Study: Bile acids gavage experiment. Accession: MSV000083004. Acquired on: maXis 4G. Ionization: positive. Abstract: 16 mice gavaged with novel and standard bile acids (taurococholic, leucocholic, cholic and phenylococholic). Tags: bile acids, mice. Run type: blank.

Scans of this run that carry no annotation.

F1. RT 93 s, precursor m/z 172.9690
peaks = {84.9653: 0.419, 106.9721: 0.809, 116.9359: 0.760, 129.0726: 0.443, 134.9458: 0.970, 138.9507: 1.000, 144.0707: 0.497, 152.9508: 0.646, 156.9606: 0.509, 170.9670: 0.928}

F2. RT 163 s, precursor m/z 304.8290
peaks = {84.0502: 0.141, 110.0750: 1.000, 129.1046: 0.186, 130.0902: 0.128, 166.0602: 0.425, 178.1334: 0.146, 187.0707: 0.148, 220.1110: 0.219, 223.1567: 0.201, 237.1363: 0.342}

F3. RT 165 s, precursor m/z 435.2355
peaks = {84.0493: 0.151, 102.0596: 0.123, 183.1478: 0.133, 203.1026: 1.000, 231.0995: 0.415, 244.1662: 0.348, 325.1801: 0.206, 358.2124: 0.265, 378.8683: 0.123, 396.2200: 0.165}

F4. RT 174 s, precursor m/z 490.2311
peaks = {120.0843: 1.000, 177.1025: 0.154, 191.1174: 0.139, 205.0972: 0.111, 219.1151: 0.114, 255.1458: 0.196, 272.1664: 0.063, 276.1328: 0.351, 343.2083: 0.226, 458.2306: 0.098}

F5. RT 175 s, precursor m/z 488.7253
peaks = {120.0841: 1.000, 121.0862: 0.125, 177.1034: 0.156, 191.1179: 0.090, 205.0993: 0.094, 255.1443: 0.292, 272.1684: 0.101, 276.1341: 0.236, 343.2070: 0.278, 458.2353: 0.163}

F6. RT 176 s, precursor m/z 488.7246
peaks = {120.0835: 1.000, 121.0868: 0.150, 177.1033: 0.227, 191.1184: 0.189, 205.0945: 0.156, 255.1432: 0.250, 272.1747: 0.148, 276.1335: 0.354, 343.2082: 0.324, 458.2293: 0.112}

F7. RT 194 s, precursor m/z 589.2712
peaks = {86.1015: 0.077, 136.0754: 0.082, 157.1344: 1.000, 158.1403: 0.091, 185.1291: 0.905, 185.1657: 0.135, 213.1589: 0.082, 284.1996: 0.097, 373.1803: 0.084, 589.2721: 0.157}

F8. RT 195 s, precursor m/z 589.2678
peaks = {86.1012: 0.209, 129.1018: 0.066, 157.1362: 1.000, 158.1395: 0.088, 185.1301: 0.658, 185.1650: 0.110, 201.1261: 0.080, 213.1587: 0.089, 284.1988: 0.102, 589.2759: 0.073}

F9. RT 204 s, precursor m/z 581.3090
peaks = {173.0937: 0.167, 197.1293: 0.169, 215.1383: 1.000, 243.1342: 0.343, 308.1584: 0.164, 326.1716: 0.278, 379.1972: 0.212, 397.2079: 0.293, 563.2864: 0.338, 564.2887: 0.151}

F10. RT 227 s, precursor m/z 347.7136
peaks = {86.1006: 0.330, 110.0746: 0.653, 132.1043: 0.173, 178.1412: 0.208, 223.1553: 0.542, 224.1570: 0.110, 233.1345: 0.102, 251.1503: 1.000, 252.1505: 0.124, 344.1714: 0.308}

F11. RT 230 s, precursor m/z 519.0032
peaks = {120.0846: 0.808, 143.1199: 1.000, 144.1223: 0.184, 157.0991: 0.208, 171.1124: 0.937, 185.0923: 0.450, 217.1295: 0.327, 329.1876: 0.328, 363.2186: 0.448, 428.2648: 0.589}

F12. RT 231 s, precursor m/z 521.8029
peaks = {120.0837: 1.000, 143.1198: 0.578, 171.1135: 0.869, 185.0925: 0.283, 273.1582: 0.181, 298.1747: 0.138, 318.1795: 0.175, 329.1920: 0.218, 428.2590: 0.410, 436.7452: 0.140}

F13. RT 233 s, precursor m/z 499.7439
peaks = {136.0770: 0.216, 147.1147: 0.151, 159.0955: 0.080, 201.1237: 1.000, 229.1185: 0.133, 278.1525: 0.153, 279.1063: 0.113, 380.1348: 0.128, 381.1309: 0.075, 381.1573: 0.075}

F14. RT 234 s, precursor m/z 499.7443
peaks = {129.1061: 0.111, 136.0778: 0.389, 141.1032: 0.112, 201.1239: 1.000, 202.1286: 0.138, 217.0810: 0.103, 229.1180: 0.126, 278.1550: 0.201, 279.0941: 0.101, 380.1396: 0.156}

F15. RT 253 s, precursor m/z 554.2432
peaks = {135.1196: 0.063, 339.2146: 0.081, 374.0276: 0.061, 392.8136: 0.058, 438.1320: 0.080, 482.1627: 0.060, 518.2111: 0.079, 536.2291: 0.285, 537.2479: 0.064, 554.2418: 1.000}

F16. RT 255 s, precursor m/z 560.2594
peaks = {84.0532: 0.061, 120.0849: 0.069, 176.0708: 0.059, 215.1429: 0.062, 422.9439: 0.067, 424.1825: 0.061, 480.7784: 0.069, 524.2467: 0.065, 558.2502: 0.096, 560.2607: 1.000}

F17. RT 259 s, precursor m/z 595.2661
peaks = {210.1270: 0.030, 518.2258: 0.043, 536.2422: 0.056, 537.2286: 0.060, 554.2435: 1.000, 555.2474: 0.284, 556.2418: 0.116, 557.2365: 0.046, 572.2468: 0.382, 573.2538: 0.115}

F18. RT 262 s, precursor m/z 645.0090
peaks = {268.1794: 0.081, 458.5301: 0.075, 460.8317: 0.090, 505.4902: 0.077, 518.2369: 0.072, 536.2247: 0.114, 554.2414: 1.000, 555.2434: 0.250, 572.2577: 0.160, 573.2501: 0.129}

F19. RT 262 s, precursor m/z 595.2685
peaks = {356.2171: 0.030, 536.2346: 0.173, 537.2329: 0.040, 554.1557: 0.035, 554.2452: 1.000, 555.2525: 0.170, 556.2479: 0.102, 572.2531: 0.273, 573.2672: 0.060}

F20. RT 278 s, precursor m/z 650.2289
peaks = {554.2449: 1.000, 555.2512: 0.422, 556.2401: 0.157, 557.2465: 0.035, 572.2475: 0.095, 573.2702: 0.032, 574.2494: 0.039}

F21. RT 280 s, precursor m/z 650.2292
peaks = {554.2430: 1.000, 555.2472: 0.300, 556.2466: 0.090, 572.2565: 0.111, 573.2558: 0.041}

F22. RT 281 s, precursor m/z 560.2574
peaks = {87.1056: 0.023, 295.2383: 0.021, 337.2504: 0.037, 506.2446: 0.022, 522.2197: 0.026, 524.2409: 0.040, 554.2465: 0.100, 555.2441: 0.053, 558.2300: 0.084, 560.2631: 1.000}

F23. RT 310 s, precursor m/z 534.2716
peaks = {429.2276: 0.220, 430.2321: 0.118, 447.2380: 0.625, 448.2321: 0.190, 449.2508: 0.100, 465.2509: 1.000, 466.2561: 0.238, 467.2598: 0.099, 483.2596: 0.310, 511.2524: 0.143}

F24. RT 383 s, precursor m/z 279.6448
peaks = {86.1020: 0.188, 104.1112: 0.303, 112.9965: 0.144, 125.0008: 0.200, 149.0144: 0.238, 184.0746: 1.000, 190.9633: 0.275, 198.9676: 0.157, 216.9784: 0.324, 228.9782: 0.222}

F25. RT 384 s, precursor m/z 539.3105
peaks = {86.1016: 0.188, 104.1113: 0.752, 146.9858: 0.185, 184.0762: 0.062, 295.1924: 0.062, 306.3832: 0.058, 480.4818: 0.098, 483.2478: 1.000, 489.4876: 0.061, 505.0127: 0.066}

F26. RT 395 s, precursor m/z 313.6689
peaks = {86.1024: 0.117, 104.1112: 0.570, 112.9948: 0.140, 131.0052: 0.103, 149.0139: 0.173, 184.0758: 1.000, 185.0781: 0.150, 216.9689: 0.209, 228.9755: 0.168, 240.1008: 0.153}

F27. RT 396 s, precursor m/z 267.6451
peaks = {104.1117: 0.406, 125.0029: 0.114, 154.9465: 0.107, 167.0266: 0.108, 180.9603: 0.115, 184.0738: 1.000, 190.9640: 0.212, 198.9702: 0.139, 216.9782: 0.460, 228.9815: 0.216}

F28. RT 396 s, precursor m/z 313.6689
peaks = {104.1091: 0.359, 112.9970: 0.155, 131.0035: 0.146, 162.9464: 0.158, 184.0732: 1.000, 210.9672: 0.141, 216.9819: 0.268, 228.9804: 0.393, 268.1479: 0.135, 296.0574: 0.153}

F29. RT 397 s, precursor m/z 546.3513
peaks = {86.1003: 0.050, 104.1106: 0.289, 125.0021: 0.094, 146.9828: 0.087, 184.0740: 1.000, 185.0760: 0.065, 258.1123: 0.038, 337.2026: 0.038, 339.2856: 0.042, 473.1970: 0.104}

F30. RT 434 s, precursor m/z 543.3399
peaks = {86.1014: 0.085, 104.1106: 0.629, 146.9852: 0.083, 184.0775: 0.042, 341.3050: 0.041, 485.2608: 0.041, 487.2311: 0.067, 487.2775: 1.000, 488.2829: 0.102, 507.3550: 0.035}

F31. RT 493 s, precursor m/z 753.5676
peaks = {146.9841: 0.704, 184.0740: 1.000, 295.1059: 0.094, 493.2990: 0.073, 502.9558: 0.068, 551.4947: 0.211, 573.4854: 0.138, 574.4883: 0.164, 697.4730: 0.187, 698.4885: 0.087}

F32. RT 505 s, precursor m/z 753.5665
peaks = {133.0874: 0.143, 146.9841: 0.545, 184.0728: 1.000, 361.2870: 0.062, 478.3207: 0.063, 551.5024: 0.148, 552.4919: 0.054, 573.4848: 0.202, 574.4891: 0.136, 697.4717: 0.263}

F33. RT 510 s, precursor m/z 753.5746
peaks = {146.9853: 0.255, 164.9921: 0.070, 184.0736: 1.000, 308.2985: 0.050, 363.2760: 0.046, 441.2206: 0.068, 551.4996: 0.112, 573.4872: 0.136, 574.4908: 0.059, 697.4846: 0.239}

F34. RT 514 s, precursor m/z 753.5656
peaks = {146.9856: 0.406, 164.9940: 0.056, 184.0737: 1.000, 191.1286: 0.050, 551.4384: 0.057, 551.5112: 0.110, 552.4998: 0.081, 573.4788: 0.112, 697.4785: 0.202, 698.4897: 0.060}

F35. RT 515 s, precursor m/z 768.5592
peaks = {120.9682: 0.076, 146.9844: 0.275, 184.0745: 1.000, 315.0058: 0.093, 318.1777: 0.061, 341.3047: 0.103, 564.5440: 0.079, 573.4727: 0.067, 627.5433: 0.067, 709.4995: 0.090}

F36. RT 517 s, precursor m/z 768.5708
peaks = {98.1116: 0.083, 133.0898: 0.144, 146.9837: 0.344, 164.0120: 0.133, 184.0737: 1.000, 341.3079: 0.126, 478.3264: 0.096, 563.5378: 0.109, 627.5161: 0.186, 709.5161: 0.085}

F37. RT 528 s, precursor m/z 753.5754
peaks = {86.1015: 0.066, 146.9843: 0.485, 184.0732: 1.000, 441.2271: 0.051, 551.4951: 0.151, 552.5024: 0.052, 573.4826: 0.150, 574.4874: 0.053, 697.4823: 0.157, 698.4758: 0.074}

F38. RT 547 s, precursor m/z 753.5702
peaks = {146.9834: 0.679, 184.0737: 1.000, 185.0787: 0.073, 239.2368: 0.073, 441.2313: 0.101, 551.5057: 0.169, 573.4811: 0.196, 574.4849: 0.066, 697.4751: 0.180, 698.4874: 0.076}

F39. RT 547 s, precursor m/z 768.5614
peaks = {133.0903: 0.063, 146.9847: 0.319, 164.0108: 0.123, 184.0743: 1.000, 203.1773: 0.071, 330.2788: 0.071, 341.3026: 0.060, 627.5435: 0.185, 628.5280: 0.082, 709.5073: 0.081}

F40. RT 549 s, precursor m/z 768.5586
peaks = {89.0646: 0.119, 146.9841: 0.175, 164.0088: 0.290, 184.0734: 1.000, 235.1348: 0.085, 341.3041: 0.213, 625.4958: 0.085, 627.4755: 0.087, 627.5319: 0.269, 709.5179: 0.094}

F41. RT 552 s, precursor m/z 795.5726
peaks = {146.9854: 0.172, 177.1151: 0.086, 184.0747: 1.000, 220.9347: 0.067, 291.2259: 0.094, 341.3020: 0.067, 578.5161: 0.088, 651.5394: 0.093, 725.5519: 0.071, 756.5460: 0.104}

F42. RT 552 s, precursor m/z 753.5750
peaks = {135.0048: 0.059, 146.9837: 1.000, 177.1136: 0.056, 184.0735: 0.891, 206.0516: 0.055, 239.2487: 0.069, 551.4967: 0.097, 573.4759: 0.231, 697.4674: 0.312, 698.4799: 0.066}

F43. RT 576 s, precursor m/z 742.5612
peaks = {87.0496: 0.051, 135.0066: 0.081, 146.9833: 0.109, 184.0724: 1.000, 267.1225: 0.055, 323.1389: 0.056, 351.1745: 0.055, 603.5319: 0.083, 605.5495: 0.128, 683.4982: 0.096}

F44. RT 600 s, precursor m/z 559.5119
peaks = {158.9641: 0.090, 218.9161: 0.086, 219.0211: 0.083, 226.9542: 0.088, 240.9177: 0.078, 251.1272: 0.082, 349.1845: 0.129, 557.4566: 0.073, 557.4976: 0.074, 559.5132: 1.000}

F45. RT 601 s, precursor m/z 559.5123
peaks = {119.0894: 0.068, 153.0521: 0.052, 181.0821: 0.049, 216.9208: 0.065, 240.9163: 0.116, 280.9069: 0.051, 308.9104: 0.060, 354.8646: 0.062, 557.4290: 0.050, 559.5123: 1.000}

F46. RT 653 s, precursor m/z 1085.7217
peaks = {158.9620: 0.137, 198.9956: 0.074, 215.0842: 0.069, 226.9531: 1.000, 227.9566: 0.149, 315.0195: 0.063, 395.1935: 0.061, 429.1853: 0.064, 446.8907: 0.070, 540.9868: 0.062}

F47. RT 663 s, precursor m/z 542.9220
peaks = {135.0049: 1.000, 158.9675: 0.070, 198.9911: 0.059, 200.9524: 0.113, 205.0443: 0.104, 237.1092: 0.131, 256.2650: 0.106, 270.9776: 0.165, 311.2872: 0.130, 541.3826: 0.067}

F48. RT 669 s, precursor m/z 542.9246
peaks = {135.0065: 1.000, 137.0661: 0.116, 169.0493: 0.092, 200.9512: 0.279, 226.9607: 0.129, 270.9781: 0.892, 295.1461: 0.101, 300.2885: 0.079, 311.2958: 0.096, 540.5378: 0.165}

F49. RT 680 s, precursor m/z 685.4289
peaks = {123.1179: 0.070, 135.0036: 0.084, 136.0135: 0.099, 153.0586: 0.091, 195.0992: 0.070, 197.0824: 0.072, 319.2285: 0.099, 320.2249: 0.087, 425.2054: 0.076, 685.4374: 1.000}

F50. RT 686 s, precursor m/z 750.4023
peaks = {123.0419: 0.055, 223.1009: 0.064, 226.9550: 0.111, 270.9769: 0.208, 293.1290: 0.072, 477.3956: 0.052, 709.3839: 1.000, 710.3849: 0.627, 711.3771: 0.715, 712.3807: 0.244}

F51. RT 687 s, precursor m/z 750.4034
peaks = {123.0690: 0.050, 135.0276: 0.068, 184.0972: 0.054, 226.9922: 0.087, 295.2108: 0.060, 345.2298: 0.059, 709.4948: 1.000, 710.5036: 0.350, 711.4893: 0.518, 712.5013: 0.258}

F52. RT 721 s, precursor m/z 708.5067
peaks = {439.3453: 0.150, 495.4235: 0.623, 496.4397: 0.138, 551.5070: 1.000, 552.5101: 0.376, 607.5871: 0.969, 608.5887: 0.430, 663.6658: 0.627, 664.6707: 0.271, 665.6761: 0.104}

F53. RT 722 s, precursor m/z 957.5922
peaks = {159.0204: 0.110, 195.1643: 0.097, 227.0242: 0.820, 293.2318: 0.144, 293.2665: 0.105, 295.0345: 0.171, 295.2452: 1.000, 297.2217: 0.105, 298.2186: 0.108, 685.6638: 0.141}

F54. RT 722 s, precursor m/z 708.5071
peaks = {439.3471: 0.081, 495.4265: 0.608, 496.4287: 0.246, 551.5053: 1.000, 552.5121: 0.294, 607.5899: 0.841, 608.5912: 0.505, 663.6671: 0.575, 664.6696: 0.236, 665.6751: 0.094}

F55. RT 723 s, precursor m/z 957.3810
peaks = {159.0169: 0.133, 227.0257: 0.814, 291.2191: 0.131, 293.2256: 0.368, 293.2648: 0.123, 295.2125: 0.122, 295.2477: 1.000, 296.2495: 0.222, 297.2299: 0.116, 685.6555: 0.135}

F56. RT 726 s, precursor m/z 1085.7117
peaks = {159.0180: 0.175, 197.0444: 0.089, 227.0246: 1.000, 228.0347: 0.069, 421.3850: 0.116, 423.3337: 0.114, 423.3747: 0.082, 423.4503: 0.069, 425.3533: 0.204, 425.3883: 0.071}

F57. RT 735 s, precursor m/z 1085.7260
peaks = {159.0171: 0.210, 227.0250: 1.000, 228.0281: 0.074, 253.2034: 0.044, 271.2096: 0.042, 353.3344: 0.046, 421.3605: 0.059, 423.3457: 0.075, 425.3539: 0.102, 493.2776: 0.045}

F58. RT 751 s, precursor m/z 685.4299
peaks = {159.0142: 0.535, 173.0722: 0.535, 193.1438: 1.000, 209.1468: 0.806, 227.0346: 0.514, 270.1541: 0.521, 317.3034: 0.493, 323.2565: 0.507, 324.2555: 0.452, 629.7583: 0.466}

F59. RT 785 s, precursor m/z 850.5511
peaks = {147.0062: 0.441, 226.9897: 0.131, 295.1966: 0.112, 723.6083: 0.235, 724.6136: 0.134, 780.6837: 0.343, 781.6779: 0.153, 782.6907: 1.000, 783.6978: 0.322, 784.7083: 0.123}

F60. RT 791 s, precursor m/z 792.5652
peaks = {164.0085: 0.217, 184.0750: 1.000, 185.0810: 0.144, 186.0748: 0.136, 216.0647: 0.209, 438.2988: 0.141, 605.5469: 0.366, 606.5364: 0.170, 649.5182: 0.193, 651.5206: 0.142}

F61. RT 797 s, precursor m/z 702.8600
peaks = {158.9659: 0.113, 226.9506: 1.000, 227.9530: 0.039, 294.9358: 0.047, 362.9252: 0.158, 430.9088: 0.081}

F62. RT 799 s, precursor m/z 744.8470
peaks = {90.9793: 0.142, 158.9659: 0.141, 184.0766: 0.195, 200.9542: 1.000, 226.9506: 0.321, 270.9796: 0.094, 336.9245: 0.492, 404.9125: 0.244, 472.9002: 0.158, 684.4885: 0.073}
